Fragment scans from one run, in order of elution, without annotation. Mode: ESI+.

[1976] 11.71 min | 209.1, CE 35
209.4, 1
208.8, 3
200.3, 3
196.6, 2
195.0, 4
194.2, 3
193.0, 32
192.1, 8
191.1, 43
189.2, 1
188.3, 5
186.1, 3
181.1, 7
176.9, 2
173.1, 3
168.1, 5
167.1, 7
166.2, 3
165.1, 4
164.1, 1
163.0, 100
153.1, 4
151.2, 5
150.0, 1
149.1, 4
145.0, 8
141.0, 1
139.2, 2
127.1, 2
125.1, 2
123.1, 1
121.0, 1
109.1, 1
95.0, 2
86.0, 1
83.1, 1

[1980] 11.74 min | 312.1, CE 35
294.9, 100
259.1, 4
162.9, 6
145.0, 1
133.0, 7

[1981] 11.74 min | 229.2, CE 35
229.3, 1
212.2, 2
211.1, 8
205.7, 2
201.2, 2
188.0, 2
187.1, 2
185.3, 1
184.4, 1
183.0, 2
170.0, 9
142.0, 100
126.1, 3
124.1, 7
114.1, 4
70.0, 17

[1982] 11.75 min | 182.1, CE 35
165.0, 100
159.0, 1
141.0, 3
136.1, 27

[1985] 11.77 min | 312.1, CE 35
294.9, 100
258.9, 4
163.1, 6
145.3, 1
133.1, 8

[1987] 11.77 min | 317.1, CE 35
317.3, 2
308.9, 3
308.1, 5
306.8, 2
302.1, 2
300.1, 6
299.1, 18
298.5, 3
287.8, 3
286.6, 2
279.6, 1
275.8, 4
274.3, 2
273.1, 3
271.2, 5
270.2, 1
269.4, 2
267.2, 2
255.2, 1
254.1, 1
251.4, 5
228.3, 1
227.4, 1
221.4, 1
214.2, 1
204.3, 2
201.0, 1
190.0, 1
185.0, 100
177.0, 2
175.2, 1
163.4, 1
155.0, 31
137.0, 4
133.2, 2
129.0, 2

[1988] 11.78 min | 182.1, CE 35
165.0, 100
158.9, 1
141.0, 3
136.1, 25

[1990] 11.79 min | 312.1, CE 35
294.9, 100
293.3, 2
258.8, 4
162.9, 6
145.1, 1
133.2, 8

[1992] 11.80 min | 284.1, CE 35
266.1, 8
248.9, 2
183.1, 6
165.1, 100
152.1, 2
150.0, 22
135.2, 3
120.1, 1
119.0, 6

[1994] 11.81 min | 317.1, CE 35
317.0, 2
307.9, 6
301.6, 1
300.3, 5
299.2, 27
298.2, 5
291.1, 2
287.4, 2
285.4, 2
281.2, 2
278.5, 1
276.0, 2
274.1, 1
273.4, 3
272.7, 3
271.3, 5
265.5, 1
259.2, 1
258.1, 1
257.2, 2
251.0, 2
247.2, 1
241.2, 1
227.5, 1
213.2, 1
204.9, 2
204.1, 1
197.2, 2
185.1, 100
179.3, 1
177.6, 2
161.2, 2
155.0, 40
147.2, 1
137.1, 24
133.1, 1

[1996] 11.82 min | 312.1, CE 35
295.0, 100
294.4, 14
293.1, 2
258.9, 4
162.9, 6
145.0, 2
133.1, 9

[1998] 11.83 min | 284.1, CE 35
266.1, 10
248.5, 1
183.2, 6
165.1, 100
152.2, 2
150.1, 21
147.1, 1
135.1, 3
120.1, 1
119.1, 6

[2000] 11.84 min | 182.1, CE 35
165.1, 100
159.0, 1
141.1, 2
136.1, 26

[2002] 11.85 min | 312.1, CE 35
294.9, 100
293.2, 3
258.9, 4
163.0, 5
145.1, 2
133.0, 7

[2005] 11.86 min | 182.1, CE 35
165.1, 100
141.0, 2
136.1, 21

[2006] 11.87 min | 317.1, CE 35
308.5, 4
307.5, 3
301.2, 3
300.3, 4
299.2, 27
298.4, 9
289.2, 6
288.3, 4
281.2, 4
276.1, 7
275.5, 4
274.3, 3
273.1, 7
272.3, 3
271.1, 12
259.2, 3
258.3, 2
257.2, 3
255.3, 2
254.1, 3
253.2, 3
236.2, 2
233.1, 4
232.2, 3
227.1, 2
205.1, 4
203.2, 6
197.1, 4
191.3, 2
187.0, 2
185.1, 84
179.2, 2
163.1, 2
155.0, 94
137.1, 100
109.1, 4

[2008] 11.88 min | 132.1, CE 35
87.1, 7
86.0, 100

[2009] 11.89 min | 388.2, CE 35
379.1, 1
370.7, 30
369.7, 5
344.3, 1
329.2, 2
325.0, 46
288.5, 1
253.2, 1
252.2, 4
208.9, 100
162.9, 27
145.0, 13
136.1, 3
127.1, 3

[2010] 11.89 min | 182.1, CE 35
165.0, 100
159.0, 1
141.0, 2
136.1, 26

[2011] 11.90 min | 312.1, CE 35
303.3, 1
294.9, 100
293.3, 3
284.3, 2
270.7, 1
269.4, 1
259.1, 3
163.0, 6
150.1, 2
145.0, 2
133.1, 6
127.2, 1

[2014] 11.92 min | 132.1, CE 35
87.1, 9
86.0, 100

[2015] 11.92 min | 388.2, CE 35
370.8, 22
369.9, 7
344.3, 2
325.0, 46
288.9, 1
252.1, 3
208.9, 100
163.0, 27
145.0, 13
136.0, 3
127.1, 3

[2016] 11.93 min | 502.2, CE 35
492.8, 15
484.5, 69
483.8, 49
469.4, 12
466.1, 23
458.4, 13
457.4, 18
456.0, 88
443.9, 13
440.1, 30
439.1, 65
426.7, 12
420.3, 25
417.4, 17
414.5, 17
402.1, 21
373.5, 13
371.2, 100
370.5, 36
369.2, 11
327.2, 12
325.1, 74
313.2, 15
297.2, 13
294.1, 20
293.0, 20
291.1, 20
288.9, 13
277.9, 13
271.3, 12
261.2, 12
260.6, 12
209.0, 83
203.1, 10
162.9, 63
145.1, 20

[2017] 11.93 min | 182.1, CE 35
165.1, 100
158.9, 1
140.9, 2
136.0, 25

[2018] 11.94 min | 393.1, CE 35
384.7, 3
383.6, 9
375.2, 33
374.2, 12
357.3, 5
349.1, 3
348.1, 4
347.1, 71
339.3, 3
327.4, 7
317.2, 4
312.4, 3
310.9, 3
305.3, 35
288.7, 4
281.2, 5
280.1, 45
279.0, 21
275.2, 5
270.3, 3
262.3, 7
261.6, 16
260.7, 14
259.7, 5
247.2, 56
245.1, 8
231.1, 59
217.1, 3
185.2, 9
176.3, 3
169.0, 4
168.1, 13
167.0, 24
151.0, 5
150.1, 57
149.1, 100

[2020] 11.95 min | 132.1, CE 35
87.0, 9
86.0, 100

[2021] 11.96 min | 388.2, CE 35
379.3, 1
378.4, 1
370.7, 36
369.6, 6
344.1, 3
342.2, 2
325.1, 61
289.1, 2
252.1, 5
226.1, 1
209.0, 100
208.4, 14
163.0, 32
145.0, 14
138.1, 3
136.1, 3
127.0, 4
121.1, 3

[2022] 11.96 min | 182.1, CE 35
165.1, 100
164.3, 4
159.0, 1
141.0, 3
136.1, 28

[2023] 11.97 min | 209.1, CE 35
209.1, 5
200.0, 11
197.1, 9
195.0, 3
194.1, 2
193.1, 29
192.2, 11
191.1, 57
189.3, 1
188.2, 7
185.7, 5
181.3, 9
180.6, 3
177.1, 3
173.2, 4
169.1, 2
168.1, 9
167.2, 11
165.1, 4
164.0, 2
162.9, 100
159.4, 1
153.1, 6
151.1, 5
150.1, 5
149.2, 6
145.0, 12
141.0, 2
139.2, 2
135.0, 2
133.0, 3
127.2, 2
125.1, 2
124.0, 2
121.1, 2
88.9, 2

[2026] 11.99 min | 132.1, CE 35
87.0, 11
86.0, 100

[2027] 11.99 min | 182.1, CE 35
165.0, 100
159.0, 2
141.0, 3
136.0, 26

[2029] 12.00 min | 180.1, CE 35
180.2, 10
176.4, 4
175.2, 67
171.0, 16
168.0, 25
166.8, 5
164.3, 4
163.2, 79
162.0, 100
159.2, 39
157.0, 41
152.2, 36
151.2, 5
149.7, 9
148.1, 5
147.2, 4
145.1, 5
144.0, 6
139.0, 35
138.1, 24
137.1, 28
136.0, 23
135.0, 8
134.0, 38
133.1, 7
122.0, 5
121.1, 8
114.0, 5
113.4, 4
112.0, 5
108.1, 19
107.1, 9
90.0, 9
88.0, 8
86.1, 14
79.9, 4

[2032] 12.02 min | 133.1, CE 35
87.0, 16
86.0, 100

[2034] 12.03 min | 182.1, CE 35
165.0, 100
159.0, 2
141.0, 4
136.1, 24

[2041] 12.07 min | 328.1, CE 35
311.0, 3
310.4, 3
293.1, 2
166.1, 100

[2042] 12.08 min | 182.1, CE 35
165.1, 100
164.2, 7
159.0, 3
141.1, 5
136.1, 27

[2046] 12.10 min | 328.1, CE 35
311.1, 3
310.4, 2
293.0, 2
166.1, 100

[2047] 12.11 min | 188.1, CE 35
170.0, 100

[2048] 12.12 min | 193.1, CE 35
184.2, 4
183.2, 29
181.1, 6
178.0, 2
177.2, 3
176.1, 5
175.1, 82
172.8, 3
172.0, 5
165.1, 16
162.4, 1
161.2, 25
157.1, 3
152.1, 5
151.2, 5
150.0, 1
149.1, 3
147.2, 4
143.1, 2
136.9, 1
135.1, 2
133.1, 4
121.0, 1
117.1, 4
113.1, 13
112.0, 1
109.0, 2
108.0, 2
105.1, 1
71.0, 1
70.0, 100

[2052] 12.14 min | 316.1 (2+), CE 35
556.3, 6
542.2, 8
503.2, 3
502.2, 62
501.3, 10
500.2, 8
484.3, 3
427.4, 5
413.3, 7
374.3, 5
373.2, 100
372.2, 9
371.1, 11
324.3, 2
308.3, 3
307.7, 57
307.0, 23
298.3, 6
297.4, 2
285.2, 4
284.5, 27
278.5, 17
275.6, 11
271.6, 6
269.7, 3
253.1, 2
251.7, 51
250.9, 10
245.2, 3
242.6, 15
241.8, 3
233.0, 3
193.1, 2
154.2, 2
131.1, 3
130.0, 92

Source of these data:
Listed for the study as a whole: Medicago truncatula, blank sample
MS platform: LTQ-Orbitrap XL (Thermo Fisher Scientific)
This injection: cultivar: Jemalong A17; organism: Medicago truncatula; treatment: 34S-labeled
Dataset: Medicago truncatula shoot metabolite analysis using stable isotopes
